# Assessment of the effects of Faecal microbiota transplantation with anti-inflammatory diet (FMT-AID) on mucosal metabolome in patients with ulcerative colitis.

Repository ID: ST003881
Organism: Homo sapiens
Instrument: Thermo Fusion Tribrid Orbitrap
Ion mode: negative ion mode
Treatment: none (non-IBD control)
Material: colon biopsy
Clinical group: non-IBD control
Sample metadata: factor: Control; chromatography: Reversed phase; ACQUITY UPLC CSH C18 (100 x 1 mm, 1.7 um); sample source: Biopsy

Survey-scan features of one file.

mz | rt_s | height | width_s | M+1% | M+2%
102.9377 | 647 | 9.7e3 | 62 | - | -
275.0232 | 647 | 9.3e3 | 27 | - | -
81.2958 | 647 | 8.3e3 | 37 | - | -
461.3273 | 647 | 8.1e3 | 18 | - | -
293.1795 | 649 | 9.5e4 | 130 | - | -
668.4568 | 649 | 6.8e4 | 27 | 42 | -
355.1584 | 649 | 6.3e4 | 14 | - | -
305.2489 | 649 | 6.1e4 | 16 | 25 | -
403.2620 | 649 | 5.7e4 | 107 | - | -
299.1490 | 649 | 5.2e4 | 137 | - | -
599.5008 | 649 | 4.9e4 | 27 | 35 | -
474.2861 | 649 | 4.9e4 | 110 | - | -
442.1666 | 649 | 4.4e4 | 14 | - | -
313.2386 | 649 | 4.2e4 | 9 | - | -
337.1844 | 649 | 3.6e4 | 73 | - | -
573.4852 | 649 | 3.2e4 | 27 | - | -
325.1983 | 649 | 2.8e4 | 25 | - | -
381.2471 | 649 | 2.7e4 | 103 | - | -
303.2003 | 649 | 2.6e4 | 100 | - | -
311.1795 | 649 | 2.3e4 | 114 | - | -
342.1992 | 649 | 2.2e4 | 71 | - | -
395.2629 | 649 | 1.7e4 | 55 | - | -
445.3327 | 649 | 1.6e4 | 16 | - | -
339.1736 | 649 | 1.4e4 | 103 | - | -
397.2267 | 649 | 1.3e4 | 135 | - | -
403.1638 | 649 | 1.3e4 | 14 | - | -
437.3036 | 649 | 1.3e4 | 48 | - | -
321.2112 | 649 | 1.2e4 | 117 | - | -
100.9221 | 649 | 1.1e4 | 20 | - | -
123.0086 | 649 | 9.7e3 | 27 | - | -
548.4084 | 649 | 9.4e3 | 21 | - | -
260.0278 | 649 | 8.1e3 | 9 | - | -
255.2331 | 651 | 1.1e5 | 14 | 16 | -
347.2593 | 651 | 9.8e4 | 9 | 23 | -
438.2628 | 651 | 7.0e4 | 11 | - | -
299.2230 | 651 | 5.3e4 | 14 | 16 | -
698.5136 | 651 | 3.7e4 | 55 | - | -
612.3311 | 651 | 3.6e4 | 11 | - | -
325.1754 | 651 | 3.1e4 | 27 | - | -
509.3961 | 651 | 2.8e4 | 7 | - | -
496.3409 | 651 | 1.9e4 | 16 | - | -
464.2952 | 651 | 1.3e4 | 12 | - | -
329.2487 | 652 | 1.0e5 | 14 | 28 | -
632.3185 | 652 | 6.0e4 | 11 | 25 | -
447.3329 | 652 | 4.8e4 | 14 | 25 | -
333.2206 | 652 | 4.5e4 | 12 | - | -
489.2861 | 652 | 4.2e4 | 20 | 35 | -
747.4000 | 652 | 3.3e4 | 7 | - | -
458.2679 | 652 | 2.7e4 | 7 | - | -
554.3020 | 652 | 2.7e4 | 7 | - | -
377.2827 | 652 | 2.1e4 | 109 | - | -
771.5190 | 652 | 9.9e3 | 52 | - | -
227.1290 | 652 | 9.3e3 | 25 | - | -
463.3434 | 652 | 8.9e3 | 39 | - | -
367.2466 | 654 | 1.9e4 | 9 | - | -
504.3098 | 654 | 1.7e4 | 9 | - | -
537.4161 | 654 | 1.2e4 | 21 | - | -
709.4073 | 654 | 1.2e4 | 20 | - | -
207.0122 | 654 | 9.4e3 | 28 | - | -
843.3746 | 654 | 8.8e3 | 7 | - | -
295.2281 | 656 | 1.2e5 | 9 | 18 | -
544.2662 | 656 | 5.6e4 | 11 | - | -
477.3434 | 656 | 3.9e4 | 16 | 32 | -
463.2916 | 656 | 3.7e4 | 18 | - | -
727.4183 | 656 | 3.1e4 | 9 | 47 | -
576.2042 | 656 | 1.2e4 | 14 | - | -
528.2738 | 656 | 9.3e3 | 11 | - | -
773.5345 | 656 | 9.3e3 | 48 | - | -
138.0195 | 656 | 7.8e3 | 12 | - | -
403.3067 | 658 | 7.0e4 | 12 | - | -
393.2779 | 658 | 7.0e4 | 14 | 23 | 30
467.3144 | 658 | 1.8e4 | 126 | - | -
554.3829 | 658 | 1.7e4 | 11 | - | -
199.0976 | 658 | 9.7e3 | 20 | - | -
439.3795 | 658 | 9.4e3 | 64 | - | -
552.3309 | 660 | 1.0e5 | 9 | 32 | -
766.5401 | 660 | 4.9e4 | 100 | 52 | -
788.5456 | 660 | 3.7e4 | 105 | - | -
852.5771 | 660 | 3.2e4 | 46 | 51 | -
830.5932 | 660 | 3.0e4 | 105 | 59 | -
564.4032 | 660 | 2.5e4 | 16 | - | -
574.4782 | 660 | 2.5e4 | 27 | - | -
635.4797 | 660 | 1.7e4 | 7 | - | -
365.2700 | 660 | 1.7e4 | 11 | - | -
699.5169 | 660 | 1.7e4 | 41 | - | -
129.9362 | 660 | 1.3e4 | 14 | - | -
379.2688 | 660 | 1.1e4 | 43 | - | -
506.2892 | 660 | 9.9e3 | 25 | - | -
405.2413 | 660 | 9.7e3 | 60 | - | -
383.3533 | 660 | 9.2e3 | 28 | - | -
250.1451 | 660 | 8.4e3 | 14 | - | -
436.2918 | 660 | 7.9e3 | 27 | - | -
434.2680 | 661 | 6.1e4 | 9 | - | -
828.5773 | 661 | 5.9e4 | 32 | 45 | -
614.3467 | 661 | 3.4e4 | 11 | - | -
778.5598 | 661 | 3.2e4 | 93 | 49 | -
742.5402 | 661 | 2.2e4 | 100 | 62 | -
719.5352 | 661 | 1.8e4 | 11 | - | -
744.5554 | 661 | 1.7e4 | 103 | - | -
339.2538 | 661 | 1.3e4 | 16 | - | -
752.5516 | 661 | 1.0e4 | 37 | - | -
499.3097 | 661 | 1.0e4 | 59 | - | -
465.2984 | 661 | 9.6e3 | 20 | - | -
309.1705 | 661 | 9.1e3 | 11 | - | -
157.0117 | 661 | 8.2e3 | 18 | - | -
257.2124 | 663 | 3.1e4 | 12 | - | -
490.3303 | 663 | 1.5e4 | 14 | - | -
325.2751 | 663 | 9.9e3 | 7 | - | -
530.3022 | 665 | 1.1e5 | 9 | 25 | 28
626.2770 | 665 | 5.0e4 | 7 | 36 | -
540.1924 | 665 | 2.6e4 | 7 | - | -
612.2617 | 665 | 2.5e4 | 7 | - | -
540.3623 | 665 | 2.4e4 | 7 | - | -
325.2383 | 665 | 2.0e4 | 12 | - | -
557.3211 | 665 | 2.0e4 | 7 | - | -
670.2889 | 665 | 1.8e4 | 7 | - | -
581.4984 | 665 | 1.4e4 | 14 | - | -
820.5178 | 665 | 1.4e4 | 7 | - | -
690.6048 | 665 | 1.1e4 | 23 | - | -
480.3100 | 667 | 7.3e4 | 11 | 36 | -
422.2680 | 667 | 7.3e4 | 9 | - | -
590.3466 | 667 | 6.4e4 | 9 | 32 | -
947.6119 | 667 | 3.5e4 | 7 | - | -
468.1826 | 667 | 1.9e4 | 12 | - | -
135.0823 | 667 | 1.9e4 | 7 | - | -
584.3570 | 667 | 1.4e4 | 11 | - | -
271.2281 | 668 | 7.0e4 | 9 | - | -
552.2041 | 668 | 2.4e4 | 7 | - | -
640.3471 | 668 | 1.2e4 | 7 | - | -
520.2659 | 670 | 6.2e4 | 11 | 26 | -
173.5378 | 670 | 5.3e4 | 12 | - | -
513.3224 | 670 | 4.8e4 | 9 | 35 | -
653.4061 | 670 | 4.4e4 | 7 | 48 | -
91.0131 | 670 | 3.1e4 | 28 | - | -
452.3860 | 670 | 2.0e4 | 7 | - | -
368.2809 | 670 | 1.9e4 | 7 | - | -
452.1745 | 670 | 1.2e4 | 7 | - | -
135.0310 | 670 | 1.0e4 | 27 | - | -
453.2627 | 670 | 9.8e3 | 11 | - | -
655.4220 | 672 | 1.1e5 | 9 | 45 | -
485.2827 | 672 | 8.2e4 | 101 | 30 | -
134.8945 | 672 | 3.8e4 | 30 | - | -
381.1741 | 672 | 3.3e4 | 12 | - | -
301.2386 | 672 | 2.3e4 | 21 | - | -
467.3744 | 672 | 1.3e4 | 30 | - | -
534.3933 | 672 | 1.0e4 | 16 | - | -
133.0141 | 672 | 1.0e4 | 50 | - | -
399.2308 | 672 | 1.0e4 | 43 | - | -
429.1797 | 672 | 9.4e3 | 11 | - | -
774.5449 | 672 | 9.2e3 | 21 | - | -
750.5453 | 674 | 9.2e4 | 80 | 47 | -
451.2831 | 674 | 8.7e4 | 123 | - | -
746.5138 | 674 | 5.0e4 | 68 | 58 | -
514.2778 | 674 | 4.6e4 | 112 | - | -
435.2881 | 674 | 3.3e4 | 100 | - | -
554.4792 | 674 | 3.0e4 | 44 | - | -
335.2636 | 674 | 2.5e4 | 93 | - | -
402.2497 | 674 | 1.5e4 | 103 | - | -
728.5608 | 674 | 1.5e4 | 64 | - | -
749.5724 | 674 | 1.4e4 | 28 | - | -
299.2018 | 674 | 1.4e4 | 9 | - | -
451.2738 | 674 | 1.1e4 | 52 | - | -
776.5616 | 674 | 1.0e4 | 55 | - | -
434.2759 | 674 | 9.7e3 | 25 | - | -
345.2648 | 674 | 8.9e3 | 11 | - | -
634.3341 | 676 | 6.6e4 | 11 | 34 | -
700.5297 | 676 | 3.9e4 | 62 | - | -
506.3253 | 676 | 2.2e4 | 12 | - | -
342.2650 | 676 | 1.8e4 | 7 | - | -
205.0718 | 676 | 1.0e4 | 59 | - | -
726.5447 | 676 | 9.4e3 | 14 | - | -
537.4166 | 676 | 7.4e3 | 9 | - | -
393.2779 | 677 | 8.2e4 | 14 | 22 | 28
731.4049 | 677 | 6.6e4 | 11 | 45 | 31
77.2697 | 677 | 4.3e4 | 9 | - | -
478.3140 | 677 | 4.3e4 | 9 | - | -
741.4337 | 677 | 3.5e4 | 9 | 48 | -
556.3178 | 677 | 3.1e4 | 9 | - | -
448.2835 | 677 | 2.7e4 | 11 | - | -
77.3811 | 677 | 1.7e4 | 7 | - | -
652.2927 | 677 | 1.7e4 | 9 | - | -
437.3271 | 679 | 1.8e4 | 9 | - | -
119.5731 | 679 | 1.5e4 | 9 | - | -
457.2267 | 679 | 1.3e4 | 12 | - | -
130.9461 | 679 | 1.2e4 | 11 | - | -
130.9282 | 679 | 1.1e4 | 14 | - | -
207.0121 | 679 | 8.4e3 | 11 | - | -
297.2437 | 681 | 1.1e5 | 11 | - | -
578.2193 | 681 | 3.7e4 | 11 | 34 | -
478.1739 | 681 | 2.7e4 | 9 | - | -
478.3203 | 681 | 2.2e4 | 9 | - | -
608.2523 | 681 | 1.8e4 | 7 | - | -
506.2888 | 681 | 1.3e4 | 36 | - | -
478.3260 | 681 | 1.3e4 | 7 | - | -
492.3100 | 681 | 1.0e4 | 12 | - | -
291.1640 | 681 | 9.3e3 | 44 | - | -
515.2811 | 681 | 9.2e3 | 12 | - | -
427.2164 | 681 | 6.3e3 | 20 | - | -
173.5379 | 683 | 5.5e4 | 14 | - | -
361.2153 | 683 | 3.5e4 | 11 | - | -
616.3625 | 683 | 2.1e4 | 9 | - | -
479.2655 | 683 | 1.6e4 | 27 | - | -
701.5326 | 683 | 1.5e4 | 66 | - | -
465.3587 | 683 | 1.0e4 | 14 | - | -
331.2644 | 684 | 5.9e4 | 14 | 22 | 14
447.2519 | 684 | 5.8e4 | 125 | - | -
806.5831 | 684 | 3.3e4 | 53 | - | -
433.2726 | 684 | 3.3e4 | 101 | - | -
344.2808 | 684 | 2.4e4 | 7 | - | -
112.0515 | 684 | 2.1e4 | 268 | - | -
760.5587 | 684 | 1.9e4 | 30 | 49 | -
339.2117 | 684 | 1.2e4 | 14 | - | -
555.4827 | 684 | 1.0e4 | 36 | - | -
91.0133 | 686 | 3.2e4 | 14 | - | -
436.3008 | 686 | 2.9e4 | 9 | - | -
434.3043 | 686 | 1.6e4 | 9 | - | -
285.1263 | 686 | 1.5e4 | 76 | - | -
311.2305 | 686 | 1.2e4 | 36 | - | -
130.9608 | 686 | 9.1e3 | 21 | - | -
232.9319 | 686 | 8.7e3 | 28 | - | -
504.2711 | 688 | 9.4e4 | 11 | 18 | -
486.2991 | 688 | 4.0e4 | 11 | 27 | -
536.2087 | 688 | 3.1e4 | 11 | - | -
401.1428 | 690 | 3.4e4 | 9 | - | -
436.3029 | 690 | 2.8e4 | 7 | - | -
431.1755 | 690 | 2.1e4 | 9 | - | -
369.2050 | 690 | 2.1e4 | 7 | - | -
566.2417 | 690 | 1.4e4 | 11 | - | -
973.7968 | 690 | 1.3e4 | 9 | - | -
257.2277 | 690 | 1.3e4 | 7 | - | -
449.1482 | 690 | 1.2e4 | 7 | - | -
605.4424 | 690 | 1.0e4 | 16 | - | -
347.2227 | 690 | 7.9e3 | 7 | - | -
592.3623 | 692 | 1.1e5 | 11 | 33 | -
805.5803 | 692 | 1.1e5 | 57 | - | -
468.3097 | 692 | 4.4e4 | 9 | - | -
400.3433 | 692 | 2.5e4 | 9 | - | -
408.2159 | 692 | 2.0e4 | 84 | - | -
738.5088 | 692 | 1.4e4 | 110 | - | -
714.5085 | 692 | 1.3e4 | 36 | - | -
339.1904 | 692 | 1.1e4 | 20 | - | -
885.5508 | 692 | 9.2e3 | 30 | - | -
833.6115 | 692 | 9.0e3 | 21 | - | -
504.3097 | 693 | 1.1e5 | 11 | 26 | -
277.2175 | 693 | 4.0e4 | 11 | - | -
389.2100 | 693 | 2.6e4 | 132 | - | -
439.2834 | 693 | 1.9e4 | 11 | - | -
377.1426 | 693 | 1.1e4 | 7 | - | -
497.2955 | 693 | 9.7e3 | 32 | - | -
792.5553 | 693 | 8.8e3 | 34 | - | -
392.2082 | 695 | 1.9e4 | 44 | - | -
186.1135 | 695 | 9.9e3 | 78 | - | -
450.2710 | 697 | 7.6e4 | 137 | - | -
401.2464 | 697 | 5.8e4 | 107 | - | -
550.3517 | 697 | 3.0e4 | 11 | - | -
452.2867 | 697 | 1.8e4 | 39 | - | -
455.2481 | 697 | 1.3e4 | 117 | - | -
584.5275 | 697 | 1.3e4 | 23 | - | -
455.2654 | 697 | 1.2e4 | 18 | - | -
339.2120 | 697 | 1.2e4 | 23 | - | -
353.1796 | 697 | 1.2e4 | 41 | - | -
600.5041 | 697 | 1.2e4 | 30 | - | -
283.1375 | 697 | 8.9e3 | 41 | - | -
300.1525 | 697 | 8.2e3 | 21 | - | -
81.2958 | 697 | 7.4e3 | 28 | - | -
509.2884 | 699 | 1.1e5 | 130 | 27 | -
568.3624 | 699 | 8.7e4 | 12 | 31 | -
668.4568 | 699 | 6.1e4 | 21 | - | -
341.1794 | 699 | 4.7e4 | 96 | - | -
299.0311 | 699 | 3.5e4 | 87 | - | -
265.1569 | 699 | 2.8e4 | 36 | - | -
129.9362 | 699 | 2.4e4 | 12 | - | -
370.2964 | 699 | 2.2e4 | 9 | - | -
443.2477 | 699 | 1.8e4 | 18 | - | -
312.9729 | 699 | 1.6e4 | 60 | - | -
376.2343 | 699 | 1.6e4 | 114 | - | -
328.1623 | 699 | 1.5e4 | 44 | - | -
535.3107 | 699 | 1.4e4 | 46 | - | -
690.6049 | 699 | 1.1e4 | 25 | - | -
580.4950 | 700 | 4.4e4 | 23 | 40 | -
568.4951 | 700 | 3.1e4 | 21 | 34 | -
325.1976 | 700 | 2.2e4 | 16 | - | -
580.3624 | 700 | 1.6e4 | 14 | - | -
562.2244 | 700 | 1.5e4 | 11 | - | -
872.5647 | 700 | 1.5e4 | 30 | - | -
325.1196 | 700 | 1.4e4 | 36 | - | -
298.2470 | 700 | 1.4e4 | 12 | - | -
355.1951 | 700 | 1.2e4 | 48 | - | -
626.5371 | 700 | 1.1e4 | 7 | - | -
578.3466 | 700 | 1.1e4 | 59 | - | -
325.1482 | 700 | 1.0e4 | 32 | - | -
209.0948 | 702 | 9.5e4 | 80 | 13 | -
572.4818 | 702 | 8.3e4 | 34 | - | -
530.2867 | 702 | 6.4e4 | 16 | 27 | -
325.1754 | 702 | 2.4e4 | 34 | - | -
598.3084 | 702 | 2.0e4 | 41 | - | -
508.3411 | 702 | 1.8e4 | 20 | - | -
621.3061 | 702 | 1.7e4 | 44 | - | -
548.2982 | 702 | 1.2e4 | 16 | - | -
570.4660 | 702 | 1.1e4 | 39 | - | -
381.2318 | 702 | 9.7e3 | 21 | - | -
311.1079 | 702 | 9.5e3 | 27 | - | -
598.5053 | 702 | 9.2e3 | 12 | - | -
401.1483 | 702 | 8.9e3 | 12 | - | -
173.5388 | 704 | 5.4e4 | 20 | - | -
353.1427 | 704 | 2.8e4 | 9 | - | -
492.3098 | 704 | 2.4e4 | 14 | - | -
494.3254 | 704 | 1.8e4 | 9 | - | -
592.2573 | 704 | 1.8e4 | 16 | - | -
68.9955 | 704 | 1.1e4 | 110 | - | -
145.0869 | 704 | 1.1e4 | 103 | - | -
463.2833 | 704 | 1.0e4 | 46 | - | -
438.2711 | 704 | 9.5e3 | 36 | - | -
666.0603 | 704 | 8.6e3 | 28 | - | -
309.1748 | 706 | 5.9e4 | 123 | 19 | 21
412.1925 | 706 | 3.7e4 | 11 | - | -
100.9346 | 706 | 2.5e4 | 25 | - | -
253.2175 | 706 | 1.7e4 | 12 | - | -
182.0458 | 706 | 1.3e4 | 110 | - | -
342.1828 | 706 | 1.1e4 | 34 | - | -
575.4820 | 706 | 9.5e3 | 23 | - | -
429.1952 | 708 | 8.6e4 | 18 | 21 | -
552.3674 | 708 | 5.9e4 | 18 | 32 | -
353.2007 | 708 | 2.9e4 | 144 | - | -
339.1639 | 708 | 1.9e4 | 114 | - | -
254.6231 | 708 | 1.2e4 | 18 | - | -
207.0122 | 708 | 1.1e4 | 32 | - | -
130.9469 | 709 | 2.1e4 | 36 | - | -
275.0232 | 709 | 2.0e4 | 46 | - | -
393.2408 | 709 | 1.8e4 | 21 | - | -
104.9288 | 709 | 1.5e4 | 32 | - | -
441.1268 | 709 | 1.4e4 | 27 | - | -
174.9301 | 709 | 1.1e4 | 48 | - | -
571.2892 | 711 | 9.4e4 | 43 | 26 | -
148.9187 | 711 | 4.5e4 | 37 | - | -
307.0284 | 711 | 2.4e4 | 28 | - | -
455.1425 | 711 | 2.2e4 | 25 | - | -
100.9353 | 711 | 2.0e4 | 32 | - | -
174.9606 | 711 | 1.6e4 | 21 | - | -
134.9217 | 711 | 1.6e4 | 59 | - | -
260.0279 | 711 | 1.6e4 | 27 | - | -
333.1355 | 711 | 1.4e4 | 30 | - | -
434.8722 | 711 | 1.2e4 | 30 | - | -
259.0365 | 711 | 1.1e4 | 21 | - | -
608.2526 | 711 | 1.1e4 | 11 | - | -
289.1482 | 711 | 1.0e4 | 16 | - | -
498.2895 | 711 | 1.0e4 | 23 | - | -
117.9362 | 711 | 1.0e4 | 34 | - | -
244.9479 | 711 | 9.4e3 | 37 | - | -
525.3029 | 713 | 1.2e5 | 156 | 15 | -
117.9189 | 713 | 7.3e4 | 50 | - | -
393.1719 | 713 | 7.1e4 | 32 | 20 | -
464.3148 | 713 | 6.3e4 | 14 | 26 | -
597.3051 | 713 | 6.2e4 | 43 | - | -
407.1876 | 713 | 3.3e4 | 32 | - | -
179.0713 | 713 | 2.7e4 | 32 | - | -
160.9768 | 713 | 2.3e4 | 52 | - | -
365.1405 | 713 | 2.3e4 | 30 | - | -
226.9661 | 713 | 2.2e4 | 37 | - | -
148.9389 | 713 | 2.0e4 | 43 | - | -
302.6337 | 713 | 1.9e4 | 28 | 42 | -
368.2470 | 713 | 1.8e4 | 18 | - | -
510.2532 | 713 | 1.6e4 | 57 | - | -
528.2638 | 713 | 1.5e4 | 37 | - | -
196.9219 | 713 | 1.5e4 | 39 | - | -
288.9367 | 713 | 1.3e4 | 39 | - | -
474.1925 | 713 | 1.1e4 | 18 | - | -
308.9072 | 713 | 9.9e3 | 14 | - | -
140.0352 | 713 | 9.3e3 | 55 | - | -
469.1579 | 713 | 8.8e3 | 14 | - | -
379.1562 | 715 | 5.9e4 | 32 | 17 | -
409.2362 | 715 | 3.1e4 | 141 | - | -
419.2398 | 715 | 2.3e4 | 18 | - | -
327.0157 | 715 | 2.1e4 | 28 | - | -
243.0334 | 715 | 1.8e4 | 43 | - | -
601.3265 | 715 | 1.3e4 | 41 | - | -
98.9390 | 717 | 1.1e5 | 48 | - | -
194.9243 | 717 | 7.7e4 | 48 | - | -
172.9914 | 717 | 7.5e4 | 36 | - | -
260.9164 | 717 | 5.9e4 | 37 | - | -
322.8869 | 717 | 5.4e4 | 30 | - | -
324.8825 | 717 | 2.1e4 | 36 | - | -
232.9928 | 717 | 1.5e4 | 52 | - | -
257.9191 | 717 | 1.2e4 | 50 | - | -
197.0092 | 717 | 1.1e4 | 89 | - | -
544.2680 | 717 | 1.0e4 | 21 | - | -
168.0302 | 717 | 7.6e3 | 14 | - | -
156.9296 | 718 | 4.9e4 | 14 | - | -
190.8908 | 718 | 4.7e4 | 11 | - | -
188.8938 | 718 | 4.6e4 | 12 | - | -
194.9059 | 718 | 4.1e4 | 9 | - | -
102.9333 | 718 | 3.6e4 | 46 | - | -
260.9023 | 718 | 3.5e4 | 46 | - | -
328.8808 | 718 | 3.3e4 | 12 | - | -
130.9289 | 718 | 2.8e4 | 43 | - | -
112.9398 | 718 | 2.1e4 | 14 | - | -
218.9634 | 718 | 2.0e4 | 16 | - | -
100.9446 | 718 | 2.0e4 | 37 | - | -
172.9579 | 718 | 2.0e4 | 20 | - | -
130.9610 | 718 | 1.9e4 | 30 | - | -
